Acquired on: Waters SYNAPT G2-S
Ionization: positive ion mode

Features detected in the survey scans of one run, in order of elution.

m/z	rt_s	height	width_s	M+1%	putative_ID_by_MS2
806.500	574	6.5e3	30	-
812.502	574	6.2e3	39	-
650.408	574	6.1e3	21	-
833.533	574	5.5e3	34	-
832.529	574	5.4e3	35	-
763.487	574	5.3e3	55	-
770.566	574	5.1e3	69	-
723.956	574	5.1e3	35	-
682.431	574	5.0e3	39	-
750.476	574	4.9e3	48	-
771.499	574	4.8e3	35	-
794.521	574	4.8e3	43	-
827.513	574	4.7e3	30	-
834.521	574	4.7e3	47	-
792.492	574	4.6e3	30	-
736.480	574	4.5e3	52	-
772.476	574	4.3e3	30	-
809.524	574	4.1e3	69	-
838.524	574	4.1e3	39	-
836.537	574	4.1e3	30	-
754.490	574	3.9e3	46	-
740.481	574	3.7e3	30	-
791.516	574	3.6e3	39	-
695.453	574	3.5e3	39	-
681.443	574	3.2e3	44	-
672.420	578	2.1e4	18	42
788.507	578	1.3e4	21	-
693.451	578	1.2e4	39	-
679.429	578	1.2e4	21	-
766.492	578	1.1e4	16	-
810.521	578	1.1e4	26	64
724.448	578	1.1e4	21	-
739.463	578	1.0e4	16	52
752.477	578	9.4e3	26	-
680.420	578	9.2e3	35	-
747.467	578	8.9e3	26	-
720.454	578	8.7e3	25	-
787.503	578	8.5e3	44	-
776.496	578	8.1e3	16	-
750.465	578	7.9e3	16	-
734.462	578	7.8e3	39	71
721.449	578	7.8e3	25	-
774.488	578	7.7e3	21	67
738.458	578	7.5e3	16	-
819.513	578	7.5e3	39	-
761.475	578	7.1e3	34	-
726.456	578	7.0e3	30	-
783.481	578	6.9e3	43	68
779.493	578	6.6e3	30	69
727.445	578	6.5e3	25	-
805.503	578	6.4e3	43	-
762.481	578	6.3e3	51	-
756.470	578	6.3e3	39	-
737.469	578	6.0e3	47	-
754.476	578	5.9e3	35	-
841.526	578	5.9e3	39	-
757.487	578	5.6e3	39	-
711.442	578	5.4e3	44	-
839.541	578	5.2e3	43	-
170.097	578	5.1e3	68	-
744.466	578	5.1e3	30	-
685.433	578	5.0e3	30	-
703.438	578	4.9e3	21	-
751.480	578	4.8e3	55	85
696.445	578	4.8e3	48	-
835.516	578	4.5e3	43	-
836.520	578	4.4e3	26	-
831.523	578	4.3e3	30	-
755.465	578	4.2e3	39	-
713.464	578	4.2e3	47	-
670.417	578	4.1e3	52	-
794.491	578	3.8e3	21	-
359.240	578	3.8e3	44	-
785.686	578	3.7e3	30	-
778.302	578	3.3e3	39	-
538.387	582	2.4e4	17	-
537.389	582	1.2e4	21	-
805.048	582	9.7e3	34	-
711.452	582	8.3e3	39	-
778.489	582	8.0e3	30	-
695.427	582	8.0e3	43	-
764.477	582	7.9e3	30	79
733.459	582	7.0e3	39	-
705.442	582	6.7e3	30	-
813.521	582	6.4e3	35	54
732.456	582	6.0e3	30	-
817.548	582	5.7e3	18	-
712.439	582	5.6e3	26	-
661.413	582	5.5e3	48	-
849.540	582	5.5e3	26	-
671.438	582	5.3e3	21	-
706.439	582	5.0e3	39	-
769.492	582	4.9e3	17	-
708.944	582	4.6e3	21	-
685.422	582	4.4e3	25	-
742.455	582	4.4e3	30	-
811.499	582	4.3e3	25	-
783.513	582	4.3e3	30	-
689.442	582	4.2e3	39	-
710.462	582	4.2e3	42	-
744.488	582	4.1e3	21	-
663.414	582	3.6e3	17	-
703.460	582	3.2e3	34	-
763.475	582	3.2e3	35	-
788.484	582	3.1e3	30	-
841.547	582	3.0e3	39	-
820.523	587	8.0e4	35	47
311.255	587	2.5e4	26	-
820.583	587	1.1e4	25	49
719.457	587	7.3e3	48	-
800.512	587	7.2e3	30	60
829.518	587	7.1e3	17	-
730.457	587	7.1e3	26	-
791.493	587	6.3e3	30	-
793.499	587	5.8e3	30	80
701.429	587	5.6e3	25	-
676.429	587	4.4e3	35	-
786.515	587	4.2e3	39	-
739.476	587	4.1e3	17	-
733.480	587	4.0e3	42	-
773.998	587	3.9e3	39	-
659.416	587	3.2e3	34	-
256.264	590	9.6e5	21	-	C16H34NO+
807.517	590	6.3e3	34	-
792.512	590	4.3e3	12	-
813.507	590	3.9e3	29	-
369.351	595	4.9e4	17	-	C27H45+
732.551	595	8.5e3	21	45
793.554	595	3.9e3	25	75
784.581	599	1.1e5	25	43
758.567	604	9.5e5	29	44	C42H81NO8P+
308.295	604	9.1e5	12	-	C20H38NO+
849.548	604	3.9e3	21	-
781.050	608	1.2e4	41	-
769.560	608	2.3e3	21	105
762.493	611	2.8e3	38	-
787.311	611	2.8e3	38	-
828.516	611	2.4e3	26	-
813.717	611	2.2e3	38	-
789.002	611	2.1e3	33	-
780.549	616	7.1e5	21	43
796.522	616	1.6e5	26	43
721.474	616	1.9e4	33	45
737.450	616	5.8e3	43	-
552.401	616	3.4e3	17	-
703.574	620	6.2e3	38	48
824.537	620	4.8e3	43	-
786.502	620	3.2e3	26	-
700.451	620	2.9e3	55	-
734.667	620	2.7e3	41	-
804.005	620	2.1e3	29	-
786.305	620	1.8e3	38	-
782.492	625	5.1e3	22	-
718.464	625	4.2e3	62	-
731.468	625	4.1e3	38	-
744.476	625	4.0e3	33	-
743.475	625	3.5e3	38	-
719.463	625	3.3e3	53	-
694.437	625	3.0e3	29	-
818.522	625	2.9e3	43	-
757.479	625	2.7e3	46	-
778.503	625	2.7e3	43	-
739.466	625	2.7e3	24	-
772.490	625	2.6e3	26	-
763.887	625	2.5e3	41	-
756.491	625	2.5e3	38	-
789.499	625	2.4e3	41	-
727.477	625	2.2e3	63	-
782.106	625	2.2e3	33	-
768.697	625	2.0e3	17	-
764.280	625	1.7e3	17	-
284.295	628	3.0e6	13	-
310.310	633	1.0e5	16	-
848.538	633	1.2e4	38	56
737.459	633	3.6e3	26	-
725.554	633	3.3e3	41	-
696.443	633	3.0e3	29	-
665.414	633	2.8e3	75	65
738.651	633	2.6e3	24	-
736.284	633	2.5e3	55	-
705.455	633	2.1e3	38	-
793.903	633	1.9e3	74	-
795.908	633	1.8e3	51	-
781.893	633	1.8e3	24	-
784.301	633	1.7e3	29	-
760.491	637	4.6e3	46	-
776.488	637	4.3e3	21	-
774.502	637	3.6e3	63	-
826.516	637	3.3e3	33	-
699.446	637	3.3e3	50	-
711.447	637	3.0e3	58	-
814.513	637	2.9e3	50	-
720.454	637	2.9e3	62	54
780.505	637	2.9e3	58	-
742.484	637	2.8e3	34	-
668.424	637	2.8e3	58	-
755.673	637	2.6e3	34	-
719.273	637	2.5e3	72	-
730.470	637	2.5e3	67	-
766.987	637	2.4e3	24	-
